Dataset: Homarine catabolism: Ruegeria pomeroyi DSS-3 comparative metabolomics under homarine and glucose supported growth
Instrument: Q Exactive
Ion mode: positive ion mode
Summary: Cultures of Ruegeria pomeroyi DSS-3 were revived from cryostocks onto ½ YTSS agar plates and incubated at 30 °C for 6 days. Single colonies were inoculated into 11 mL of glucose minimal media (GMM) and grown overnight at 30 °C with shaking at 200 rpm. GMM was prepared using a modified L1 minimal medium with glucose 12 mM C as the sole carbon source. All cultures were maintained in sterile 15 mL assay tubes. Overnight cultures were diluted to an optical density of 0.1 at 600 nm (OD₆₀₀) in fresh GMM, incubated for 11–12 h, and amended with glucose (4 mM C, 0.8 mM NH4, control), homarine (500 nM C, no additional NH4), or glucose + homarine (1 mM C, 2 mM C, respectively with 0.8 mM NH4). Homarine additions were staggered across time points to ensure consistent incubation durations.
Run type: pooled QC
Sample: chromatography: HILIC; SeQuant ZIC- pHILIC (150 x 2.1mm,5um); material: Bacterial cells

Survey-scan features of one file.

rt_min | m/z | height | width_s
1.58 | 249.170 | 1.3e5 | 15
1.58 | 101.060 | 9.3e4 | 8
1.58 | 376.213 | 7.7e4 | 16
1.58 | 264.180 | 7.6e4 | 16
1.58 | 356.264 | 6.4e4 | 16
1.58 | 460.311 | 6.3e4 | 13
1.58 | 334.149 | 6.2e4 | 8
1.58 | 474.327 | 5.7e4 | 18
1.58 | 202.144 | 5.7e4 | 12
1.58 | 468.243 | 5.6e4 | 11
1.58 | 231.178 | 5.5e4 | 17
1.58 | 112.062 | 5.4e4 | 7
1.58 | 433.241 | 4.7e4 | 8
1.58 | 496.293 | 4.5e4 | 5
1.59 | 158.154 | 1.6e5 | 15
1.59 | 396.223 | 1.3e5 | 18
1.59 | 163.075 | 1.2e5 | 19
1.59 | 394.208 | 1.0e5 | 15
1.59 | 274.165 | 9.3e4 | 12
1.59 | 366.213 | 8.3e4 | 10
1.59 | 354.212 | 8.3e4 | 17
1.59 | 207.159 | 7.3e4 | 12
1.59 | 531.284 | 7.2e4 | 15
1.59 | 242.175 | 7.0e4 | 16
1.59 | 223.169 | 6.8e4 | 12
1.59 | 291.195 | 5.6e4 | 15
1.59 | 564.359 | 5.3e4 | 15
1.59 | 348.165 | 4.8e4 | 11
1.59 | 172.170 | 4.4e4 | 15
1.59 | 424.217 | 4.4e4 | 9
1.59 | 113.046 | 4.1e4 | 25
1.59 | 376.197 | 4.0e4 | 4
1.61 | 294.191 | 1.7e5 | 11
1.61 | 305.159 | 1.2e5 | 14
1.61 | 363.212 | 1.1e5 | 12
1.61 | 213.148 | 7.6e4 | 16
1.61 | 230.211 | 7.0e4 | 10
1.61 | 370.244 | 6.3e4 | 16
1.61 | 484.239 | 6.3e4 | 17
1.61 | 270.315 | 6.1e4 | 20
1.61 | 246.170 | 5.7e4 | 16
1.61 | 304.175 | 5.3e4 | 9
1.61 | 486.254 | 4.9e4 | 5
1.62 | 229.107 | 1.9e5 | 17
1.62 | 211.096 | 1.4e5 | 15
1.62 | 312.165 | 1.3e5 | 14
1.62 | 95.086 | 6.8e4 | 37
1.62 | 109.102 | 6.6e4 | 21
1.62 | 173.081 | 5.8e4 | 10
1.62 | 211.133 | 5.7e4 | 15
1.62 | 107.086 | 5.5e4 | 17
1.62 | 185.117 | 4.5e4 | 12
1.62 | 500.345 | 4.1e4 | 5
1.62 | 458.295 | 4.0e4 | 5
1.62 | 187.126 | 3.9e4 | 8
1.62 | 208.170 | 3.9e4 | 23
1.64 | 299.110 | 2.2e5 | 8
1.64 | 217.107 | 1.9e5 | 9
1.64 | 277.128 | 1.6e5 | 9
1.64 | 276.144 | 1.4e5 | 10
1.64 | 416.249 | 9.6e4 | 14
1.64 | 239.128 | 9.2e4 | 15
1.64 | 259.118 | 9.2e4 | 14
1.64 | 386.275 | 8.5e4 | 9
1.64 | 310.186 | 7.7e4 | 17
1.64 | 234.134 | 7.4e4 | 9
1.64 | 416.285 | 6.9e4 | 16
1.64 | 444.280 | 6.0e4 | 17
1.64 | 327.105 | 5.3e4 | 6
1.64 | 384.223 | 4.0e4 | 7
1.64 | 109.065 | 3.8e4 | 19
1.65 | 296.207 | 1.5e5 | 14
1.65 | 205.107 | 1.2e5 | 15
1.65 | 149.060 | 1.2e5 | 12
1.65 | 254.160 | 7.8e4 | 10
1.65 | 372.259 | 6.5e4 | 13
1.65 | 350.181 | 6.4e4 | 16
1.65 | 368.191 | 5.6e4 | 17
1.65 | 241.107 | 5.3e4 | 12
1.65 | 213.112 | 5.1e4 | 5
1.67 | 370.207 | 1.6e5 | 13
1.67 | 428.212 | 9.3e4 | 17
1.67 | 214.180 | 8.2e4 | 13
1.67 | 191.128 | 7.7e4 | 11
1.67 | 107.071 | 6.8e4 | 11
1.67 | 412.218 | 6.1e4 | 7
1.67 | 461.278 | 6.1e4 | 14
1.67 | 237.133 | 5.9e4 | 11
1.67 | 227.164 | 5.9e4 | 20
1.67 | 97.065 | 5.7e4 | 23
1.67 | 440.212 | 5.6e4 | 13
1.67 | 229.087 | 5.6e4 | 7
1.67 | 169.086 | 5.2e4 | 10
1.67 | 87.045 | 4.7e4 | 11
1.67 | 171.138 | 4.0e4 | 21
1.67 | 188.128 | 4.0e4 | 11
1.68 | 322.150 | 1.9e5 | 11
1.68 | 226.180 | 1.8e5 | 9
1.68 | 180.159 | 1.7e5 | 11
1.68 | 340.160 | 1.6e5 | 14
1.68 | 520.333 | 1.2e5 | 18
1.68 | 280.139 | 1.1e5 | 10
1.68 | 222.134 | 9.6e4 | 12
1.68 | 170.154 | 8.9e4 | 14
1.68 | 402.269 | 8.5e4 | 18
1.68 | 123.117 | 7.2e4 | 17
1.68 | 208.154 | 5.3e4 | 9
1.68 | 317.159 | 4.3e4 | 7
1.68 | 346.186 | 4.2e4 | 14
1.68 | 151.112 | 3.9e4 | 12
1.70 | 200.165 | 1.8e5 | 15
1.70 | 342.248 | 1.2e5 | 13
1.70 | 198.185 | 1.1e5 | 20
1.70 | 398.202 | 8.6e4 | 19
1.70 | 340.197 | 6.1e4 | 23
1.70 | 169.122 | 5.9e4 | 17
1.70 | 250.129 | 5.4e4 | 12
1.70 | 298.186 | 5.3e4 | 9
1.70 | 153.091 | 4.8e4 | 20
1.70 | 357.116 | 4.6e4 | 10
1.70 | 341.236 | 4.3e4 | 8
1.70 | 155.107 | 4.0e4 | 14
1.70 | 133.101 | 4.0e4 | 9
1.70 | 162.104 | 3.4e4 | 11
1.70 | 165.091 | 3.4e4 | 20
1.70 | 149.096 | 3.1e4 | 7
1.70 | 193.123 | 3.0e4 | 7
1.71 | 282.155 | 1.2e5 | 12
1.71 | 372.223 | 7.6e4 | 15
1.71 | 604.245 | 7.0e4 | 8
1.71 | 317.123 | 6.1e4 | 7
1.71 | 356.228 | 5.8e4 | 13
1.71 | 149.117 | 5.7e4 | 9
1.71 | 164.107 | 4.3e4 | 11
1.71 | 193.159 | 4.1e4 | 8
1.71 | 182.154 | 4.1e4 | 18
1.71 | 192.138 | 4.0e4 | 12
1.71 | 424.326 | 3.3e4 | 13
1.73 | 476.307 | 2.0e5 | 16
1.73 | 282.191 | 1.2e5 | 13
1.73 | 144.138 | 6.3e4 | 17
1.73 | 490.322 | 6.3e4 | 16
1.73 | 260.186 | 5.0e4 | 12
1.73 | 328.233 | 4.4e4 | 10
1.73 | 245.102 | 3.7e4 | 9
1.73 | 218.139 | 3.3e4 | 15
1.74 | 91.051 | 9.2e4 | 158
1.74 | 186.149 | 8.4e4 | 16
1.74 | 183.102 | 7.5e4 | 13
1.74 | 198.149 | 6.6e4 | 37
1.74 | 358.244 | 6.4e4 | 12
1.74 | 264.144 | 4.9e4 | 11
1.74 | 172.133 | 4.4e4 | 22
1.74 | 353.164 | 3.9e4 | 7
1.76 | 268.175 | 1.1e5 | 16
1.76 | 328.197 | 9.3e4 | 11
1.76 | 180.102 | 5.6e4 | 13
1.76 | 269.100 | 4.3e4 | 10
1.76 | 261.133 | 3.9e4 | 7
1.76 | 89.035 | 3.3e4 | 60
1.76 | 415.211 | 3.3e4 | 8
1.76 | 179.064 | 3.0e4 | 9
1.78 | 326.181 | 6.8e4 | 20
1.78 | 433.284 | 6.2e4 | 13
1.78 | 154.123 | 5.1e4 | 16
1.78 | 424.181 | 3.6e4 | 5
1.78 | 371.131 | 2.9e4 | 6
1.78 | 86.097 | 2.3e4 | 9
1.79 | 302.196 | 1.5e5 | 11
1.79 | 383.104 | 1.1e5 | 9
1.79 | 354.176 | 9.5e4 | 25
1.79 | 184.060 | 6.2e4 | 6
1.79 | 286.157 | 5.6e4 | 19
1.79 | 314.217 | 4.3e4 | 11
1.79 | 252.144 | 3.5e4 | 13
1.79 | 124.112 | 3.3e4 | 8
1.79 | 199.169 | 2.5e4 | 9
1.79 | 412.218 | 2.2e4 | 5
1.81 | 216.196 | 1.1e5 | 17
1.81 | 210.170 | 9.3e4 | 10
1.81 | 148.112 | 5.2e4 | 22
1.81 | 136.076 | 5.1e4 | 34
1.81 | 128.107 | 4.1e4 | 23
1.81 | 223.154 | 3.7e4 | 8
1.81 | 137.107 | 3.4e4 | 25
1.81 | 222.149 | 2.2e4 | 8
1.81 | 268.147 | 2.2e4 | 10
1.81 | 176.139 | 2.0e4 | 13
1.82 | 219.057 | 1.7e5 | 8
1.82 | 135.102 | 7.0e4 | 8
1.82 | 212.164 | 6.4e4 | 9
1.82 | 310.150 | 5.3e4 | 19
1.82 | 302.185 | 3.2e4 | 13
1.82 | 405.086 | 3.1e4 | 6
1.82 | 224.164 | 2.3e4 | 24
1.84 | 394.171 | 6.2e4 | 11
1.84 | 194.154 | 4.6e4 | 17
1.84 | 534.275 | 2.7e4 | 6
1.85 | 190.032 | 2.0e5 | 10
1.85 | 140.107 | 5.3e4 | 19
